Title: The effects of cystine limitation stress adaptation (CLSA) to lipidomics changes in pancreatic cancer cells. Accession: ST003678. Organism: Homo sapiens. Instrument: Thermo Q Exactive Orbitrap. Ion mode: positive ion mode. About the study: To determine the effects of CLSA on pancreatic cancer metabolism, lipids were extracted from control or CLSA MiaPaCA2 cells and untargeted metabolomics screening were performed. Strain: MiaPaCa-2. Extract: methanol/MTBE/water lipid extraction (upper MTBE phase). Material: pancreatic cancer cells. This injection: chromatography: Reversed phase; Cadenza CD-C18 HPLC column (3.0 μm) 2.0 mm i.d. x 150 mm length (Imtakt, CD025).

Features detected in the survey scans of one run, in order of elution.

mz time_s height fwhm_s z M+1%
420.259 1704 7.9e5 31 - -
334.186 1707 1.0e6 22 - -
1264.173 1708 5.1e6 7 1 78
1290.191 1711 4.3e6 7 - -
936.837 1711 2.9e6 26 - -
750.712 1711 2.4e6 12 - -
858.791 1714 5.3e6 11 - -
980.863 1716 3.5e6 16 1 61
1038.941 1716 1.7e6 24 1 78
937.842 1718 1.7e6 21 - -
898.821 1718 9.1e5 9 - -
944.900 1721 3.9e6 12 1 87
942.846 1721 3.3e6 12 - -
877.842 1721 2.1e6 9 - -
149.023 1721 6.0e5 33 - -
996.932 1723 5.2e6 8 1 75
1026.940 1723 2.8e6 10 - -
971.878 1723 1.7e6 22 - -
998.910 1723 1.6e6 17 - -
964.870 1723 1.3e6 22 - -
376.233 1723 1.2e6 41 - -
824.804 1723 9.2e5 10 - -
1008.893 1726 4.4e6 10 1 57
970.917 1726 3.9e6 12 1 52
848.807 1726 3.9e6 10 1 74
1040.957 1726 3.6e6 20 1 61
1066.974 1726 1.9e6 10 - -
930.887 1730 7.8e5 22 - -
932.900 1736 4.8e6 8 1 49
904.871 1736 2.7e6 15 1 56
1377.310 1736 2.6e6 10 1 68
1363.290 1736 2.1e6 13 - -
909.865 1738 5.4e6 13 - -
1351.297 1738 5.3e6 7 - -
1337.280 1738 3.4e6 7 1 91
848.770 1738 3.3e6 13 - -
684.664 1738 2.4e6 10 - -
819.779 1738 1.3e6 10 - -
248.149 1738 4.5e5 15 - -
1010.908 1741 5.3e6 17 1 75
1307.234 1741 4.6e6 10 1 91
1001.928 1741 2.9e6 12 - -
1281.218 1741 2.5e6 7 - -
698.681 1741 1.9e6 10 - -
378.212 1741 1.6e6 40 - -
816.758 1741 1.3e6 15 - -
420.332 1741 1.3e6 43 - -
1025.967 1741 1.0e6 7 - -
973.935 1741 8.6e5 17 - -
876.838 1743 4.5e6 12 1 88
1068.988 1743 3.9e6 12 1 75
966.884 1743 2.0e6 12 1 75
1054.972 1743 2.0e6 24 - -
537.525 1743 1.3e6 10 - -
902.853 1743 8.4e5 12 - -
383.367 1743 7.6e5 8 - -
989.927 1746 4.6e6 24 - -
767.747 1746 2.0e6 10 - -
740.725 1746 1.9e6 20 - -
1095.004 1746 1.6e6 17 1 91
999.957 1746 1.3e6 15 - -
320.207 1746 8.3e5 25 - -
327.008 1746 8.1e5 15 - -
1080.988 1746 7.9e5 12 - -
998.905 1748 3.1e6 10 1 79
1062.941 1748 1.4e6 10 - -
1041.960 1748 1.0e6 10 - -
170.154 1751 4.2e6 41 - -
1036.925 1751 2.6e6 12 1 96
262.165 1751 8.6e5 12 - -
916.868 1753 5.4e6 12 1 60
960.933 1753 4.8e6 10 1 80
1000.964 1753 3.0e6 10 1 64
932.901 1753 2.9e6 7 1 69
166.123 1753 2.3e6 192 - -
1026.980 1753 1.3e6 23 1 54
992.899 1753 1.2e6 14 1 96
1052.996 1753 1.1e6 15 - -
1109.018 1753 6.9e5 20 - -
274.165 1753 5.4e5 19 - -
766.743 1755 4.8e6 10 1 45
920.863 1755 4.7e6 12 1 74
738.713 1755 4.0e6 10 1 53
942.884 1755 2.7e6 17 1 83
1083.005 1755 2.7e6 14 1 76
806.774 1755 2.5e6 7 - -
824.806 1755 2.5e6 12 1 59
968.900 1755 2.4e6 20 1 63
1055.976 1755 1.9e6 22 - -
1123.034 1755 1.0e6 26 - -
792.758 1755 1.0e6 15 - -
844.790 1758 5.0e6 10 - -
830.775 1758 3.6e6 12 1 48
832.790 1758 3.1e6 13 1 57
818.772 1758 1.8e6 12 1 50
790.744 1758 1.1e6 10 - -
804.758 1758 9.4e5 27 - -
146.154 1758 7.6e5 20 - -
1350.284 1760 3.0e6 13 1 46
994.915 1760 1.9e6 13 1 80
904.870 1760 1.8e6 10 1 75
237.232 1760 3.4e5 23 - -
740.727 1763 2.1e6 8 - -
216.196 1763 1.0e6 13 - -
420.259 1763 9.0e5 35 - -
1053.999 1763 6.6e5 20 - -
447.347 1763 6.1e5 23 - -
754.743 1766 4.7e6 8 - -
894.885 1766 4.5e6 13 - -
881.873 1766 3.8e6 11 - -
878.853 1766 3.7e6 13 1 73
1026.938 1766 2.2e6 11 1 77
1039.943 1766 2.0e6 26 - -
1038.938 1766 1.9e6 28 - -
1064.954 1766 1.3e6 13 - -
290.160 1766 6.0e5 25 - -
304.212 1766 5.6e5 30 - -
852.838 1768 7.5e5 18 - -
402.249 1768 6.8e5 13 - -
392.228 1768 5.1e5 15 - -
1028.996 1771 5.4e6 10 1 69
970.915 1771 2.5e6 13 1 64
932.863 1771 1.7e6 10 - -
1111.035 1771 1.6e6 13 1 53
1055.011 1771 1.3e6 15 - -
1124.038 1771 7.5e5 16 - -
235.238 1771 4.3e5 10 - -
1125.051 1773 2.9e6 13 1 71
996.931 1773 1.5e6 22 1 100
1081.025 1773 7.5e5 12 1 70
1055.969 1773 5.7e5 14 - -
962.948 1776 4.4e6 16 1 72
1022.945 1776 1.7e6 14 1 82
1066.972 1776 8.8e5 21 1 72
958.916 1776 8.1e5 10 - -
980.949 1776 7.9e5 12 - -
1107.040 1776 7.2e5 10 - -
992.957 1778 4.9e6 14 1 69
834.805 1778 3.2e6 12 1 68
794.774 1778 2.4e6 12 1 65
818.775 1778 2.1e6 12 1 69
932.901 1778 1.9e6 9 1 63
820.789 1778 1.5e6 7 1 66
145.178 1778 1.4e6 39 - -
792.759 1778 8.5e5 9 - -
807.778 1778 7.5e5 12 - -
1028.955 1781 5.2e6 11 1 66
860.822 1781 5.1e6 12 1 70
370.355 1781 3.2e6 12 - -
886.837 1781 2.0e6 9 - -
846.806 1781 1.9e6 12 1 80
180.138 1781 1.8e6 197 - -
832.790 1781 1.6e6 19 - -
780.760 1781 1.2e6 9 - -
766.744 1781 1.2e6 7 - -
277.180 1783 1.2e6 149 - -
824.769 1783 5.9e5 31 - -
448.327 1783 5.3e5 25 - -
155.107 1783 3.2e5 34 - -
1057.028 1785 2.9e6 12 1 98
936.932 1785 2.1e6 9 1 75
906.885 1785 2.0e6 12 - -
908.901 1785 1.1e6 12 - -
998.946 1785 1.1e6 14 1 73
1151.065 1785 5.1e5 21 - -
972.932 1787 4.8e6 12 1 67
764.728 1787 3.4e6 12 1 57
213.204 1787 7.0e5 19 - -
408.296 1787 5.9e5 44 - -
316.248 1787 4.8e5 26 - -
738.712 1790 4.3e6 12 - -
1113.051 1790 3.7e6 16 1 60
1006.968 1790 3.4e6 18 1 80
790.743 1790 2.4e6 9 1 69
1068.984 1790 1.8e6 14 1 58
1153.083 1790 7.5e5 7 - -
1135.072 1790 3.2e5 9 - -
990.980 1792 5.0e6 9 1 80
1281.051 1792 2.7e6 9 1 99
1024.962 1792 1.7e6 9 1 90
1109.056 1792 9.4e5 12 1 64
822.754 1792 6.8e5 16 - -
875.839 1792 5.2e5 16 - -
890.816 1792 5.0e5 14 - -
714.619 1792 4.4e5 86 - -
716.634 1792 4.3e5 39 - -
218.139 1792 4.1e5 60 - -
210.204 1792 4.0e5 21 - -
375.257 1792 3.7e5 27 - -
963.955 1794 1.3e6 9 - -
420.296 1794 9.1e5 16 - -
156.158 1794 6.0e5 12 - -
960.934 1797 2.8e6 9 1 73
1057.985 1797 9.9e5 9 - -
380.279 1797 6.6e5 28 - -
518.333 1797 5.8e5 44 - -
1142.086 1797 5.6e5 16 - -
488.322 1797 4.6e5 25 - -
165.139 1797 4.6e5 9 - -
1071.043 1797 4.4e5 18 - -
195.186 1799 1.3e6 62 - -
951.912 1799 1.3e6 11 - -
386.254 1799 5.6e5 18 - -
903.821 1799 5.4e5 34 - -
909.866 1799 5.1e5 9 - -
848.821 1801 3.2e6 13 1 61
820.791 1801 2.6e6 13 1 55
834.806 1801 1.9e6 13 1 59
950.910 1801 1.3e6 11 - -
1000.962 1801 9.3e5 11 1 89
804.759 1803 4.9e6 13 1 60
155.154 1803 4.8e6 224 - -
794.775 1803 3.2e6 11 1 61
808.791 1803 3.1e6 11 1 57
1030.968 1803 2.1e6 13 1 102
1116.071 1803 1.9e6 18 1 43
934.918 1803 1.7e6 8 1 53
242.284 1803 1.1e6 143 - -
964.962 1803 1.0e6 13 - -
888.853 1803 8.4e5 11 1 75
172.170 1803 6.6e5 29 - -
278.160 1803 6.2e5 20 - -
874.838 1803 6.0e5 11 - -
1045.029 1805 3.2e6 16 1 70
894.885 1805 1.9e6 11 1 62
978.981 1805 1.8e6 11 1 61
920.862 1805 1.0e6 95 - -
1017.002 1805 9.9e5 11 - -
1085.057 1805 6.7e5 11 1 86
464.374 1808 3.5e6 169 - -
1071.003 1808 2.5e6 12 1 77
1155.098 1808 1.5e6 9 1 97
450.306 1808 7.8e5 43 - -
1141.083 1808 7.0e5 9 - -
199.181 1808 6.8e5 81 - -
1053.998 1808 5.2e5 12 - -
1097.017 1808 4.9e5 9 - -
1004.954 1810 4.3e6 10 1 65
1006.970 1810 2.8e6 10 1 82
367.336 1810 9.4e5 7 - -
302.196 1810 3.7e5 30 - -
1129.083 1812 4.3e6 12 1 92
792.759 1812 4.0e6 12 1 50
1019.013 1812 3.6e6 10 1 80
1115.067 1812 2.0e6 23 - -
991.986 1812 1.1e6 14 - -
810.804 1812 8.7e5 9 - -
378.300 1812 6.8e5 21 - -
198.222 1812 4.7e5 34 - -
345.311 1812 4.6e5 20 - -
819.773 1812 4.3e5 18 - -
458.421 1812 3.8e5 21 - -
988.967 1815 8.5e5 10 - -
892.832 1815 7.1e5 58 - -
947.883 1815 6.8e5 62 - -
1073.060 1815 6.7e5 7 - -
394.280 1815 4.5e5 31 - -
334.259 1815 4.0e5 28 - -
289.249 1815 3.4e5 14 - -
534.452 1817 5.3e5 100 - -
1026.978 1817 4.5e5 17 - -
472.436 1817 4.0e5 21 - -
566.354 1817 3.4e5 39 - -
1089.051 1820 3.9e6 19 1 65
1061.019 1820 1.6e6 10 - -
216.159 1820 9.9e5 107 - -
978.940 1820 6.7e5 12 1 54
303.264 1820 5.6e5 100 - -
194.190 1820 4.9e5 99 - -
194.154 1822 2.1e6 187 - -
891.872 1822 1.9e6 11 1 42
876.851 1822 1.5e6 20 1 66
986.910 1822 1.3e6 12 - -
1099.035 1822 1.2e6 16 1 53
946.878 1822 1.2e6 55 - -
184.206 1822 9.3e5 165 - -
451.361 1822 8.4e5 70 - -
1183.129 1822 8.1e5 13 - -
192.175 1822 8.0e5 111 - -
1087.074 1822 7.6e5 8 - -
152.107 1822 7.1e5 83 - -
972.895 1822 6.8e5 43 1 29
959.884 1822 6.8e5 13 - -
893.836 1822 6.5e5 22 1 73
849.774 1822 5.9e5 57 - -
948.892 1822 5.8e5 13 - -
919.851 1822 5.5e5 48 - -
849.825 1822 5.4e5 11 - -
439.463 1822 5.4e5 48 - -
931.853 1822 5.1e5 7 - -
1169.114 1822 4.0e5 20 - -
922.874 1822 3.7e5 18 - -
167.154 1824 2.6e6 239 - -
922.916 1824 2.3e6 11 1 38
1007.011 1824 2.0e6 11 1 60
169.170 1824 1.9e6 195 - -
890.869 1824 1.8e6 13 - -
183.186 1824 1.5e6 189 - -
1002.979 1824 1.2e6 8 - -
992.996 1824 9.8e5 16 - -
235.169 1824 8.7e5 154 - -
212.212 1824 7.8e5 110 - -
506.421 1824 5.6e5 63 - -
234.222 1824 4.9e5 16 - -
180.175 1824 4.6e5 11 - -
836.822 1826 5.3e6 13 1 58
821.786 1826 8.7e5 10 - -
905.835 1826 5.3e5 53 - -
875.789 1826 4.5e5 25 - -
422.327 1828 6.4e5 32 - -
1032.988 1828 5.8e5 8 - -
480.317 1828 5.1e5 27 - -
909.867 1828 4.9e5 11 - -
1184.134 1828 4.3e5 13 - -
984.894 1828 4.3e5 20 - -
1073.019 1830 1.9e6 9 1 66
1157.115 1830 1.1e6 11 1 105
1064.039 1830 1.0e6 11 - -
1143.098 1830 8.8e5 18 1 64
436.342 1830 6.8e5 68 - -
331.295 1830 6.3e5 106 - -
198.205 1830 4.5e5 9 - -
256.263 1830 3.4e5 27 - -
992.957 1832 4.8e6 10 1 66
976.963 1832 4.3e6 10 1 69
1077.052 1832 3.5e6 11 1 59
1061.058 1832 3.0e6 10 1 101
156.138 1832 2.3e6 108 - -
1047.044 1832 1.4e6 7 1 67
182.190 1832 1.2e6 151 - -
241.264 1832 1.0e6 151 - -
142.159 1832 7.7e5 133 - -
493.408 1832 6.7e5 119 - -
504.426 1832 5.3e5 82 - -
430.280 1832 4.0e5 19 - -
342.228 1832 3.2e5 42 - -
450.358 1835 2.0e6 164 - -
478.389 1835 1.4e6 128 1 36
465.377 1835 1.2e6 105 - -
520.436 1835 1.0e6 135 1 29
317.280 1835 8.7e5 124 - -
383.367 1835 8.1e5 9 - -
820.790 1835 6.0e5 9 - -
166.159 1835 5.8e5 36 - -
504.317 1835 4.0e5 32 - -
449.294 1835 3.9e5 11 - -
878.869 1837 4.8e6 12 1 71
754.744 1837 3.7e6 12 1 57
838.837 1837 3.2e6 9 1 55
824.822 1837 1.4e6 9 - -
1118.086 1837 4.9e5 9 - -
183.102 1837 4.2e5 19 - -
255.243 1837 3.7e5 34 - -
1131.099 1839 1.8e6 9 1 77
1047.001 1839 1.7e6 12 1 95
196.206 1839 7.5e5 102 - -
254.248 1839 4.7e5 16 - -
1127.067 1842 7.6e5 11 1 99
716.634 1842 3.7e5 23 - -
213.233 1844 3.0e6 183 - -
209.201 1844 2.5e6 203 - -
197.201 1844 2.0e6 187 - -
199.217 1844 1.4e6 154 - -
240.243 1844 7.2e5 48 - -
241.227 1844 6.3e5 93 - -
202.144 1844 4.5e5 22 - -
1211.160 1844 4.0e5 10 - -
824.769 1844 4.0e5 74 - -
186.302 1844 3.8e5 51 - -
237.233 1844 3.4e5 14 - -
389.273 1844 3.3e5 51 - -
950.948 1846 2.1e6 10 1 63
1101.051 1846 1.5e6 10 1 91
1035.043 1846 1.4e6 10 1 95
548.468 1846 7.0e5 114 1 43
1021.030 1846 5.7e5 10 - -
227.248 1849 1.6e6 184 - -
834.806 1849 1.1e6 12 1 79
1185.144 1849 8.4e5 10 - -
152.143 1849 5.1e5 82 - -
1171.129 1849 5.0e5 16 - -
214.217 1849 3.8e5 78 - -
490.411 1849 3.4e5 12 - -
851.841 1851 1.2e6 10 - -
1004.995 1851 6.1e5 9 1 93
890.817 1851 4.6e5 63 - -
931.851 1851 3.6e5 38 - -
208.170 1853 5.1e5 112 - -
822.754 1853 4.9e5 49 - -
1020.987 1853 4.0e5 17 1 73
206.191 1853 3.7e5 14 - -
280.163 1853 3.3e5 14 - -
171.186 1856 6.8e5 104 - -
1075.034 1858 7.2e5 10 - -
345.311 1858 6.0e5 53 - -
425.447 1858 3.7e5 59 - -
822.806 1861 1.9e6 10 1 62
244.191 1861 1.4e6 167 - -
223.217 1861 1.1e6 179 - -
226.228 1861 9.9e5 139 - -
